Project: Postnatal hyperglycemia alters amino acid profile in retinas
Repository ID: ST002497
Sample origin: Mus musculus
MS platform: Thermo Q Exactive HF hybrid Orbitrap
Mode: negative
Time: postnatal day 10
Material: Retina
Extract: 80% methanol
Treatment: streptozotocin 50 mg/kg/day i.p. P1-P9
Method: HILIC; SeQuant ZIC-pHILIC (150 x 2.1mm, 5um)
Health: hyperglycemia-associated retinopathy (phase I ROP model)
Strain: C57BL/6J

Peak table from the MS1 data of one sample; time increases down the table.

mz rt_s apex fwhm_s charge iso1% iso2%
353.2332 182 4.6e4 15 1 26 -
141.0910 184 5.6e4 11 - - -
170.9845 184 2.4e4 11 - - -
227.1282 184 1.8e4 20 - - -
185.1173 185 4.6e4 23 - - -
321.1916 185 2.7e4 8 - - -
374.1754 185 1.7e4 10 - - -
242.1756 187 1.6e5 10 1 14 -
207.1019 187 4.0e4 10 - - -
179.0704 187 2.7e4 23 - - -
206.0460 187 1.7e4 17 - - -
93.0334 188 1.4e5 18 - - -
106.0593 188 7.3e4 25 - - -
237.1128 188 4.0e4 8 - - -
212.0743 188 3.2e4 8 - - -
225.1127 188 2.5e4 11 - - -
194.9878 189 1.5e5 9 - - -
514.2845 189 1.4e5 13 1 27 -
225.0070 189 8.2e4 10 - - -
227.0708 189 3.9e4 8 - - -
400.1910 189 2.1e4 10 - - -
188.0741 189 1.9e4 8 - - -
184.9671 189 1.8e4 14 - - -
171.1017 191 1.4e5 18 - - -
246.1132 191 5.0e4 7 - - -
918.4842 191 2.8e4 9 - - -
188.0378 192 6.9e4 8 - - -
182.0926 192 2.0e4 8 - - -
145.0859 193 1.2e5 7 - - -
279.0330 193 4.3e4 13 - - -
369.2280 195 1.1e5 8 - - -
185.0268 195 6.6e4 7 - - -
175.0965 195 3.5e4 4 - - -
165.0546 196 1.2e5 13 - - -
917.9823 196 9.5e4 13 - - -
301.1209 196 7.3e4 5 - - -
157.0859 197 1.4e5 9 - - -
182.0450 197 1.3e5 7 - - -
628.5212 197 8.1e4 17 - - -
155.0702 197 5.7e4 7 - - -
112.9993 199 1.2e5 14 - - -
174.0777 199 1.1e5 14 - - -
628.5111 199 1.1e5 15 - - -
112.0505 199 8.4e4 13 - - -
226.2666 199 8.4e4 17 - - -
100.5631 199 7.3e4 11 - - -
112.9549 199 7.1e4 15 - - -
157.1299 199 6.8e4 17 - - -
461.7684 201 1.0e5 14 - - -
199.0062 201 9.8e4 10 - - -
277.1223 201 7.8e4 15 - - -
461.7624 201 7.6e4 15 - - -
112.6550 202 1.4e5 13 - - -
113.3147 202 1.4e5 14 - - -
135.0440 202 1.3e5 29 - - -
80.0105 202 1.3e5 9 - - -
222.8460 202 1.2e5 17 - - -
135.0300 202 8.1e4 26 - - -
173.0460 202 7.6e4 18 - - -
279.3433 202 7.5e4 14 - - -
186.9985 202 6.6e4 13 - - -
166.0611 202 6.3e4 11 - - -
185.0820 202 5.8e4 19 - - -
78.2933 202 5.8e4 14 - - -
166.9563 203 1.1e5 11 - - -
186.9966 203 7.0e4 15 - - -
112.6529 205 1.2e5 15 - - -
222.8492 205 9.4e4 12 - - -
279.3405 205 8.8e4 14 - - -
905.0517 205 8.5e4 18 - - -
353.5401 205 8.4e4 18 - - -
133.8859 205 6.8e4 18 - - -
100.5636 205 6.5e4 8 - - -
69.8356 205 4.7e4 17 - - -
162.9590 206 1.6e5 124 - - -
294.9034 206 8.2e4 8 - - -
88.3856 206 6.6e4 18 - - -
170.9959 206 5.1e4 30 - - -
171.1015 206 4.7e4 12 - - -
78.2929 206 4.4e4 18 - - -
230.1042 207 6.9e4 17 - - -
130.9950 207 5.5e4 7 - - -
134.0057 207 5.3e4 22 - - -
143.0702 209 4.3e4 74 - - -
157.0858 210 7.1e4 7 - - -
202.1076 211 4.5e4 7 - - -
216.0883 213 1.6e5 6 - - -
107.0240 213 1.5e5 6 - - -
106.0596 213 1.3e5 6 - - -
174.0774 213 1.3e5 7 - - -
210.0777 213 1.3e5 6 - - -
161.0458 213 1.3e5 7 - - -
165.0772 213 1.1e5 18 - - -
200.0568 213 1.0e5 7 - - -
135.0665 213 9.6e4 25 - - -
160.0505 213 9.6e4 6 - - -
146.0348 213 9.2e4 7 - - -
106.0197 213 9.0e4 6 - - -
93.0083 213 8.6e4 11 - - -
96.0555 213 8.6e4 8 - - -
108.0554 213 8.2e4 6 - - -
255.0995 213 7.3e4 7 - - -
211.0730 213 7.2e4 8 - - -
137.0457 213 6.9e4 6 - - -
176.0567 213 6.5e4 8 - - -
239.1042 213 6.5e4 4 - - -
98.0348 213 6.3e4 7 - - -
158.0712 213 6.2e4 6 - - -
160.0427 213 6.0e4 33 - - -
193.0723 213 5.6e4 12 - - -
167.0565 213 5.3e4 49 - - -
220.0642 213 5.0e4 45 - - -
89.0134 213 4.5e4 8 - - -
231.0993 213 4.3e4 8 - - -
164.0567 213 4.2e4 8 - - -
178.0612 213 3.7e4 7 - - -
270.1106 213 3.5e4 6 - - -
180.0326 213 3.1e4 12 - - -
99.0189 213 2.9e4 39 - - -
113.0102 213 2.8e4 7 - - -
234.0766 214 4.9e4 43 - - -
256.2359 214 4.4e4 162 - - -
206.0460 214 4.3e4 124 - - -
250.0362 214 4.1e4 118 - - -
199.1695 216 3.3e4 68 - - -
166.9770 217 2.7e4 7 - - -
69.0082 217 2.0e4 45 - - -
131.0702 218 1.6e5 43 - - -
154.9462 218 3.2e4 106 - - -
168.0491 218 2.1e4 142 - - -
220.0278 218 2.0e4 24 - - -
179.0105 220 1.9e4 11 - - -
232.9240 221 4.4e4 5 - - -
91.0365 221 2.2e4 23 - - -
165.9403 221 2.0e4 13 - - -
112.9633 222 7.9e4 12 - - -
166.9774 222 4.5e4 11 - - -
105.9957 222 2.7e4 11 - - -
99.0076 224 9.6e4 40 - - -
185.0823 224 3.1e4 9 - - -
143.0352 224 1.6e4 11 - - -
179.0564 225 1.9e4 16 - - -
113.0063 226 7.6e4 7 - - -
94.9624 228 1.7e4 25 - - -
166.0168 229 1.7e4 5 - - -
209.0448 233 1.9e4 45 - - -
139.0059 234 2.1e4 18 - - -
184.9670 236 5.5e4 117 - - -
188.9854 236 3.2e4 13 - - -
206.9491 236 1.8e4 7 - - -
320.8952 236 1.6e4 113 - - -
140.9770 236 1.6e4 119 - - -
143.0351 240 2.0e4 8 - - -
119.0351 240 1.6e4 16 - - -
152.0376 241 6.6e4 25 - - -
113.0063 241 4.2e4 22 - - -
94.9960 241 1.8e4 45 - - -
116.9333 243 1.4e5 24 - - -
123.9009 243 1.4e5 74 - - -
134.0461 243 1.0e5 39 - - -
107.9329 243 8.5e4 28 - - -
125.8991 243 5.4e4 37 - - -
194.8678 243 5.0e4 16 - - -
196.8659 243 4.1e4 17 - - -
98.9479 243 3.1e4 9 - - -
205.8319 243 2.8e4 20 - - -
203.8336 243 2.7e4 18 - - -
212.8341 243 2.2e4 17 - - -
214.8322 243 1.9e4 24 - - -
296.0820 243 1.6e4 30 - - -
127.0501 246 4.7e4 67 - - -
128.0164 247 7.2e4 33 - - -
154.9975 247 4.5e4 14 - - -
134.8636 247 2.1e4 57 - - -
185.0825 250 3.5e4 17 - - -
192.0492 252 1.7e4 45 - - -
103.9978 253 9.6e4 266 - - -
162.9018 255 9.8e4 13 - - -
155.0353 255 2.2e4 11 - - -
133.9906 255 1.7e4 15 - - -
164.8989 257 6.0e4 13 - - -
106.0199 257 5.6e4 25 - - -
143.0352 257 1.8e4 25 - - -
304.0783 261 1.5e5 29 - - -
192.0657 262 2.1e4 45 - - -
86.0236 264 4.2e4 175 - - -
121.0634 264 3.8e4 16 - - -
303.0571 264 2.6e4 25 - - -
106.0198 265 5.7e4 5 - - -
263.0646 265 5.4e4 24 - - -
185.0824 265 2.7e4 12 - - -
149.0266 265 2.2e4 32 - - -
122.0365 265 1.9e4 20 - - -
205.0345 265 1.6e4 21 - - -
191.0567 266 4.3e4 53 - - -
432.1442 266 2.3e4 19 - - -
305.0817 266 1.9e4 21 - - -
277.0593 268 3.9e4 28 1 13 33
285.0725 268 2.4e4 25 - - -
242.0858 270 7.3e4 26 - - -
325.0650 270 4.0e4 25 - - -
121.0158 271 2.9e4 14 - - -
106.0591 273 4.4e4 9 - - -
100.0392 273 2.1e4 197 - - -
107.0550 275 1.9e4 34 - - -
94.9961 275 1.8e4 22 - - -
106.0204 279 5.8e4 8 - - -
187.0617 279 5.1e4 52 - - -
188.0934 279 2.5e4 38 - - -
227.1044 279 2.3e4 15 - - -
119.0351 279 2.1e4 7 - - -
147.0301 279 2.0e4 13 - - -
143.0352 279 1.9e4 8 - - -
169.0510 279 1.8e4 60 - - -
170.0463 279 1.7e4 41 - - -
106.0599 280 6.3e4 7 - - -
161.0822 280 6.1e4 52 - - -
107.0553 280 2.3e4 23 - - -
113.0062 280 2.1e4 23 - - -
107.0153 280 2.0e4 32 - - -
150.0298 280 1.8e4 65 - - -
112.9629 283 2.1e4 21 - - -
124.9902 283 1.7e4 16 - - -
151.0502 284 1.5e5 20 1 7 -
111.0552 286 1.5e5 40 - - -
97.0396 286 1.1e5 40 - - -
68.0130 286 9.0e4 44 - - -
82.0287 286 7.6e4 135 - - -
106.0592 286 5.7e4 4 - - -
106.0198 286 5.4e4 4 - - -
185.0824 286 3.7e4 41 - - -
138.0297 286 2.1e4 97 - - -
119.0351 286 1.8e4 11 - - -
143.0352 286 1.8e4 12 - - -
147.0302 286 1.7e4 12 - - -
203.0488 287 3.2e4 34 - - -
210.0070 288 1.5e5 23 1 6 -
146.0270 288 8.3e4 28 - - -
248.0785 288 4.0e4 23 - - -
198.9534 288 3.0e4 127 - - -
176.0377 290 4.6e4 30 - - -
221.0925 290 1.8e4 26 - - -
94.9627 290 1.8e4 77 - - -
91.0053 290 1.6e4 32 - - -
106.0203 291 5.5e4 9 - - -
113.0344 292 7.3e4 20 - - -
144.0655 294 2.0e4 35 - - -
237.0911 294 1.9e4 19 - - -
258.9207 294 1.9e4 119 - - -
276.9313 294 1.8e4 115 - - -
306.1556 295 1.6e4 39 - - -
106.0597 296 5.7e4 15 - - -
94.9960 298 1.9e4 42 - - -
232.1184 299 2.2e4 29 - - -
134.9719 301 2.8e4 112 - - -
94.9628 302 1.9e4 64 - - -
137.0345 306 7.6e4 25 - - -
168.9984 306 2.2e4 19 - - -
106.0197 307 4.2e4 21 - - -
162.0042 307 3.1e4 40 - - -
156.9420 307 2.6e4 94 - - -
147.0665 309 1.0e5 22 - - -
119.0351 309 1.6e4 12 - - -
379.0814 311 2.0e4 13 - - -
177.0217 314 1.1e5 21 1 7 -
290.0627 314 1.0e5 20 1 11 -
85.0283 314 7.5e4 31 - - -
362.0663 314 5.9e4 14 1 12 -
263.0437 314 3.5e4 18 - - -
289.0415 314 2.4e4 18 - - -
119.0350 314 1.7e4 9 - - -
107.0150 316 1.8e4 37 - - -
249.0488 317 4.3e4 20 - - -
121.0283 317 3.4e4 40 - - -
185.0825 317 2.4e4 13 - - -
455.1420 317 1.7e4 13 - - -
311.0494 319 2.9e4 19 - - -
217.1074 319 2.0e4 30 - - -
184.0619 320 3.7e4 16 - - -
210.0434 322 5.7e4 24 - - -
289.9926 326 2.5e4 16 - - -
250.9951 326 2.2e4 19 - - -
339.9829 328 1.4e5 15 - - -
206.0097 328 1.1e5 18 - - -
355.0250 328 8.5e4 14 1 10 10
249.9999 328 8.2e4 17 - - -
311.9745 328 4.8e4 19 - - -
229.1439 328 3.2e4 24 - - -
333.0430 328 2.8e4 12 - - -
167.0140 328 2.0e4 22 - - -
377.9464 328 1.9e4 18 - - -
204.0658 329 8.9e4 20 - - -
304.0970 329 1.9e4 31 - - -
377.1057 329 1.7e4 19 - - -
271.9820 330 4.6e4 18 - - -
111.0395 330 1.8e4 15 - - -
167.0163 332 4.4e4 21 - - -
151.0114 332 3.7e4 15 - - -
110.9975 332 2.0e4 20 - - -
340.0341 332 2.0e4 18 - - -
114.0674 332 2.0e4 23 - - -
252.0873 333 7.6e4 25 1 13 -
106.0595 333 4.8e4 39 - - -
135.0301 333 3.2e4 11 - - -
136.9903 333 2.9e4 19 - - -
185.0825 334 2.6e4 15 - - -
107.0551 334 1.8e4 60 - - -
165.9789 336 5.0e4 6 - - -
292.1399 337 2.4e4 22 - - -
378.1166 337 2.2e4 13 - - -
477.0786 337 1.8e4 12 - - -
222.0765 338 1.3e5 24 - - -
455.0968 338 3.8e4 12 - - -
128.9407 338 3.1e4 16 - - -
162.0220 340 2.9e4 23 - - -
223.0799 342 1.9e4 23 - - -
220.0391 344 3.8e4 18 - - -
192.0327 344 1.9e4 48 - - -
156.0280 344 1.7e4 24 - - -
134.0739 345 1.5e5 8 1 5 -
394.0356 345 5.2e4 26 - - -
404.0334 345 2.0e4 24 - - -
477.1774 346 3.9e4 25 - - -
351.0750 346 3.7e4 25 - - -
499.1597 346 1.9e4 29 - - -
346.0153 346 1.6e4 30 - - -
134.0178 348 1.6e5 19 1 6 -
489.1741 348 2.9e4 12 - - -
222.8510 348 1.8e4 34 - - -
103.0198 348 1.7e4 20 - - -
332.0611 349 6.4e4 26 - - -
372.0535 349 2.7e4 28 - - -
217.1187 349 2.6e4 23 - - -
448.0405 349 2.0e4 28 - - -
348.0134 349 1.7e4 26 - - -
541.1721 350 1.3e5 16 1 23 -
237.1239 350 1.2e5 223 - - -
555.1683 350 1.1e5 19 1 21 -
577.1504 350 3.6e4 20 1 29 -
540.1760 350 3.3e4 15 - - -
436.1947 350 3.1e4 21 1 27 -
191.0288 350 2.8e4 25 - - -
637.1601 350 2.0e4 16 - - -
504.2215 350 1.8e4 21 - - -
155.0451 352 9.0e4 22 - - -
267.0866 352 4.8e4 20 - - -
289.0746 352 4.1e4 25 - - -
185.0825 352 3.0e4 14 - - -
114.0185 352 2.0e4 42 - - -
400.1127 353 2.3e4 18 - - -
237.0545 353 2.3e4 19 - - -
478.1128 353 2.2e4 18 - - -
326.0735 353 1.7e4 20 - - -
134.0186 354 1.2e5 5 - - -
134.0747 354 1.1e5 6 - - -
106.0601 354 4.3e4 13 - - -
121.0282 354 3.2e4 8 - - -
94.9631 354 1.8e4 16 - - -
131.0702 357 5.4e4 27 - - -
223.0753 357 2.7e4 17 - - -
143.0450 357 2.0e4 22 - - -
399.1091 358 1.4e5 18 - - -
136.0184 358 9.9e4 19 - - -
403.1162 358 2.7e4 17 - - -
408.1445 358 2.4e4 15 - - -
421.0911 358 1.9e4 14 - - -
105.0446 359 1.6e5 21 - - -
147.0665 359 1.6e5 22 - - -
90.0086 359 1.0e5 13 - - -
172.0619 359 1.0e5 22 1 11 -
198.0777 359 9.4e4 22 - - -
225.0888 359 7.6e4 19 - - -
216.0885 359 7.2e4 19 - - -
161.0459 359 5.8e4 22 - - -
116.0243 359 5.6e4 18 - - -
187.0618 359 5.6e4 15 - - -
117.0195 359 5.5e4 21 - - -
184.0621 359 5.4e4 22 - - -
160.0619 359 5.1e4 12 - - -
228.0885 359 4.6e4 9 - - -
212.0935 359 4.5e4 21 - - -
173.0460 359 4.4e4 11 - - -
174.0776 359 4.4e4 19 - - -
203.0931 359 4.3e4 19 - - -
201.0774 359 4.2e4 21 - - -
211.0731 359 4.1e4 18 - - -
188.0935 359 3.4e4 16 - - -
185.0826 359 3.2e4 6 - - -
227.1044 359 3.1e4 18 - - -
252.0999 359 3.1e4 21 - - -
201.0886 359 3.0e4 20 - - -
239.1046 359 2.9e4 19 - - -
230.1041 359 2.8e4 23 - - -
257.1153 359 2.5e4 22 - - -
143.0353 359 2.4e4 14 - - -
119.0350 359 2.4e4 11 - - -
155.0354 359 2.2e4 10 - - -
251.1045 359 2.1e4 20 - - -
107.0150 359 2.0e4 32 - - -
240.0884 359 2.0e4 12 - - -
